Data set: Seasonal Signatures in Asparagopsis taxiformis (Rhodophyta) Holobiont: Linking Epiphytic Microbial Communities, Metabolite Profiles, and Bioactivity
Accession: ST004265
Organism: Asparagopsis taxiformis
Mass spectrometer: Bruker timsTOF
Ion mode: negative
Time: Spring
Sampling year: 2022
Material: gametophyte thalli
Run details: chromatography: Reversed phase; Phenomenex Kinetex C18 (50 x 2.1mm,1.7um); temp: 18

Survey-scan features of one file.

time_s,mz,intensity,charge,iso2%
345,530.5731,1.8e4,-,-
345,532.5710,1.7e4,-,-
345,528.5752,9.5e3,-,-
345,534.5689,8.8e3,-,-
347,540.5798,1.2e5,1,63
347,538.5820,8.3e4,1,-
347,536.5836,2.1e4,-,-
347,536.8036,1.9e4,1,107
349,219.1390,1.7e5,1,-
351,446.6555,8.8e4,1,100
351,566.7308,4.1e4,1,69
351,564.7328,3.2e4,-,-
351,444.6579,2.9e4,-,-
351,450.6516,2.7e4,-,-
351,621.6541,2.1e4,-,-
351,239.1289,1.8e4,1,-
351,546.5905,1.7e4,-,-
351,548.5884,1.2e4,-,-
351,311.1866,8.9e3,-,-
351,594.5776,8.2e3,-,-
351,592.5792,8.1e3,-,-
351,562.7345,8.0e3,-,-
351,459.2023,7.6e3,1,-
353,624.6483,2.5e5,1,99
353,151.1128,1.2e5,1,-
353,622.6504,8.4e4,-,-
353,628.6445,8.0e4,1,3
353,623.6520,6.6e4,-,-
353,179.1077,6.6e4,1,-
353,406.8078,4.8e4,1,93
353,606.6378,2.2e4,1,96
353,576.6803,1.6e4,1,67
353,167.1074,1.6e4,-,-
353,574.6824,1.2e4,1,-
353,405.8113,1.1e4,-,-
353,239.0926,8.6e3,-,-
353,604.6397,7.9e3,-,-
353,610.6335,7.5e3,-,-
356,276.9368,9.3e3,-,-
358,494.8132,7.2e3,-,-
